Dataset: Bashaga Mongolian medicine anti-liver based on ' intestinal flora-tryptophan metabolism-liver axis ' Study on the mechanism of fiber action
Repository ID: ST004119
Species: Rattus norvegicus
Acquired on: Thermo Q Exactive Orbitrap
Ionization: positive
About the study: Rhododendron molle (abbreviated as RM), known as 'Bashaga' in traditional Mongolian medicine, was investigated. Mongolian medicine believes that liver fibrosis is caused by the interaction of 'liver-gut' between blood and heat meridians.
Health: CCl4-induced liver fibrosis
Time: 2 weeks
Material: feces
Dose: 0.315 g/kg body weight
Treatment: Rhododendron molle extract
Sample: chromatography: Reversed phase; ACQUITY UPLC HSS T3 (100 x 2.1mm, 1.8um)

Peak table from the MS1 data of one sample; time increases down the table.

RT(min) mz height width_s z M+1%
3.55 792.595 3.5e6 9 1 54
3.55 814.577 3.4e6 9 1 52
3.59 211.133 2.9e6 11 - -
3.62 595.349 9.4e7 13 1 37
3.62 306.137 1.6e7 11 1 13
3.62 288.126 1.1e7 9 1 13
3.62 593.333 6.3e6 9 1 37
3.62 364.233 5.0e6 9 - -
3.62 267.159 3.8e6 11 - -
3.62 249.149 3.6e6 11 - -
3.62 203.143 3.6e6 11 - -
3.62 159.117 2.8e6 13 - -
3.69 164.071 7.1e6 11 - -
3.73 180.102 8.5e6 13 1 12
3.73 281.117 6.4e6 11 - -
3.73 146.060 5.4e6 8 1 11
3.76 305.186 1.1e7 8 1 20
3.76 295.097 7.4e6 13 1 16
3.76 397.306 7.0e6 11 1 23
3.76 313.107 5.8e6 11 1 15
3.76 492.392 4.1e6 8 2 71
3.80 381.311 2.6e7 8 1 22
3.80 439.317 5.5e6 13 1 30
3.80 172.206 4.2e6 8 - -
3.80 422.275 3.9e6 8 - -
3.80 233.154 2.9e6 15 1 15
3.80 309.206 2.8e6 17 1 17
3.83 391.139 3.5e6 11 1 23
3.83 320.153 3.5e6 8 - -
3.87 373.128 1.3e7 11 1 21
3.87 408.165 7.7e6 11 1 23
3.87 401.338 5.6e6 13 1 22
3.91 167.070 5.7e6 21 1 13
3.91 421.306 5.4e6 11 1 25
3.91 321.181 3.5e6 9 - -
3.91 441.202 3.5e6 9 - -
3.91 421.149 3.4e6 11 1 23
3.91 377.280 3.1e6 15 1 25
3.94 484.395 2.7e6 9 2 77
3.98 345.170 6.1e6 11 - -
3.98 222.113 5.7e6 11 1 14
3.98 137.060 4.5e6 30 1 11
3.98 163.075 3.7e6 26 1 11
4.01 395.290 2.7e7 11 1 22
4.01 399.322 7.1e6 9 1 26
4.01 148.076 5.3e6 9 - -
4.01 457.331 3.0e6 13 1 33
4.05 391.284 4.0e6 13 - -
4.08 379.295 4.9e7 11 1 22
4.08 383.326 1.3e7 11 1 24
4.08 345.242 9.8e6 19 1 23
4.08 327.232 9.7e6 11 1 23
4.08 365.316 3.5e6 9 - -
4.12 359.327 3.8e6 9 - -
4.15 351.253 4.9e6 9 1 25
4.19 200.237 1.2e9 9 1 14
4.19 375.321 4.1e6 19 - -
4.19 405.263 3.8e6 28 1 27
4.19 546.270 3.2e6 9 - -
4.19 201.235 3.1e6 6 - -
4.23 389.268 1.8e7 11 1 26
4.23 371.258 1.5e7 15 1 25
4.23 353.247 6.6e6 13 1 24
4.23 363.300 2.9e6 17 - -
4.26 110.020 9.4e6 76 - -
4.26 363.253 8.4e6 11 1 24
4.26 407.279 3.9e6 15 1 29
4.26 401.337 3.0e6 9 - -
4.30 293.211 3.8e6 13 1 17
4.30 311.221 3.5e6 11 1 19
4.33 307.201 4.0e7 9 1 17
4.33 329.183 4.7e6 9 - -
4.37 381.311 2.6e7 11 1 23
4.37 385.342 1.3e7 11 1 21
4.41 817.581 5.8e6 9 1 56
4.41 297.242 4.2e6 9 - -
4.41 279.232 3.7e6 9 - -
4.41 423.325 3.7e6 11 1 35
4.48 333.242 7.0e6 15 1 23
4.48 910.722 2.9e6 13 1 53
4.55 365.316 3.9e6 11 1 23
4.55 926.718 3.8e6 9 1 66
4.55 249.185 3.2e6 11 - -
4.55 387.253 3.2e6 58 - -
4.55 383.327 3.1e6 11 1 26
4.55 243.101 2.9e6 6 - -
4.58 373.273 1.6e8 11 1 26
4.58 355.263 1.1e8 9 1 25
4.58 391.284 1.9e7 11 1 27
4.58 274.274 1.4e7 11 1 18
4.58 337.252 1.1e7 9 1 29
4.58 359.185 7.0e6 9 1 28
4.58 260.258 6.8e6 9 1 15
4.58 431.315 6.4e6 11 1 24
4.58 285.664 4.2e6 9 2 31
4.58 489.321 3.8e6 24 1 27
4.58 471.310 3.5e6 22 1 29
4.58 377.196 3.5e6 9 - -
4.58 413.305 3.3e6 19 - -
4.58 293.650 2.9e6 9 2 34
